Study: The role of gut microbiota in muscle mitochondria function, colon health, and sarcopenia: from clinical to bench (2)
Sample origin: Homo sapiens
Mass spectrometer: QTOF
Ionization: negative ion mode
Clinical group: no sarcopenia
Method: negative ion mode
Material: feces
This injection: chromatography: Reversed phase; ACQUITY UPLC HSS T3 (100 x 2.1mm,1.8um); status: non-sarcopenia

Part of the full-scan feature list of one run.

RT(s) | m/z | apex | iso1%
216 | 245.895 | 2.6e2 | -
216 | 241.108 | 1.5e3 | -
216 | 223.842 | 7.2e2 | -
216 | 197.118 | 5.4e2 | -
216 | 189.858 | 3.8e2 | -
216 | 393.893 | 3.2e2 | -
216 | 514.892 | 2.8e2 | -
217 | 122.894 | 5.7e2 | -
217 | 287.925 | 5.1e2 | -
217 | 165.913 | 4.1e2 | -
217 | 533.128 | 3.5e2 | -
217 | 269.951 | 6.1e2 | -
217 | 187.861 | 5.3e2 | -
217 | 433.113 | 4.2e2 | -
218 | 844.385 | 8.4e2 | -
218 | 358.197 | 7.1e2 | -
218 | 271.948 | 3.7e2 | -
218 | 89.007 | 3.2e2 | -
218 | 217.108 | 5.0e2 | -
218 | 530.227 | 4.9e2 | -
218 | 283.262 | 3.0e2 | -
219 | 205.050 | 4.8e2 | -
219 | 369.904 | 4.1e2 | -
219 | 215.129 | 3.4e2 | -
219 | 331.930 | 1.1e3 | -
219 | 771.175 | 1.0e3 | 47
219 | 333.927 | 6.7e2 | -
219 | 367.907 | 5.0e2 | -
219 | 163.076 | 4.9e2 | -
219 | 387.905 | 4.1e2 | -
220 | 329.891 | 9.6e2 | -
220 | 285.005 | 5.0e2 | -
220 | 349.940 | 4.9e2 | -
220 | 307.930 | 4.7e2 | -
220 | 93.035 | 4.3e2 | -
220 | 329.103 | 3.1e2 | -
220 | 113.989 | 2.5e2 | -
220 | 210.041 | 9.8e2 | -
220 | 801.185 | 8.1e2 | -
220 | 247.058 | 7.6e2 | -
220 | 321.145 | 7.3e2 | -
220 | 223.015 | 7.2e2 | -
220 | 385.908 | 6.1e2 | -
220 | 250.032 | 6.1e2 | -
220 | 323.045 | 5.1e2 | -
220 | 121.066 | 3.3e2 | -
221 | 570.109 | 7.0e2 | -
221 | 333.133 | 6.0e2 | -
221 | 323.901 | 5.1e2 | -
222 | 209.082 | 7.2e2 | -
222 | 406.197 | 5.8e2 | -
222 | 199.097 | 5.7e2 | -
222 | 316.166 | 3.9e2 | -
222 | 99.082 | 6.9e2 | -
222 | 321.905 | 4.1e2 | -
223 | 195.933 | 5.9e2 | -
223 | 201.889 | 5.2e2 | -
223 | 334.176 | 3.6e2 | -
223 | 245.895 | 3.2e2 | -
224 | 203.832 | 4.8e2 | -
224 | 243.898 | 4.6e2 | -
224 | 194.956 | 3.1e2 | -
225 | 815.202 | 1.2e3 | 53
225 | 468.245 | 1.0e3 | -
225 | 851.178 | 6.2e2 | -
225 | 261.134 | 4.1e2 | -
226 | 527.318 | 6.0e2 | -
226 | 383.043 | 6.0e2 | -
226 | 327.087 | 5.8e2 | -
226 | 878.197 | 4.5e2 | -
226 | 384.196 | 5.7e2 | -
226 | 256.822 | 3.3e2 | -
226 | 145.862 | 2.8e2 | -
227 | 379.139 | 4.4e2 | -
227 | 217.851 | 4.1e2 | -
227 | 223.843 | 6.1e2 | -
227 | 281.248 | 2.8e2 | -
228 | 198.907 | 3.8e2 | -
228 | 209.948 | 1.1e3 | -
228 | 207.066 | 6.5e2 | -
228 | 983.990 | 2.8e2 | -
229 | 192.958 | 7.8e2 | -
229 | 457.134 | 6.2e2 | -
229 | 127.871 | 5.9e2 | -
229 | 220.846 | 4.6e2 | -
229 | 166.866 | 3.7e2 | -
229 | 203.886 | 3.2e2 | -
229 | 157.087 | 9.5e2 | -
229 | 119.037 | 5.1e2 | -
230 | 222.952 | 7.4e2 | -
230 | 283.265 | 3.7e2 | -
230 | 258.819 | 3.1e2 | -
230 | 219.124 | 2.6e2 | -
231 | 170.884 | 5.0e2 | -
231 | 289.071 | 3.6e2 | -
231 | 544.257 | 1.2e3 | 27
231 | 271.626 | 9.3e2 | -
231 | 225.112 | 5.9e2 | -
231 | 502.061 | 4.2e2 | -
231 | 565.945 | 3.4e2 | -
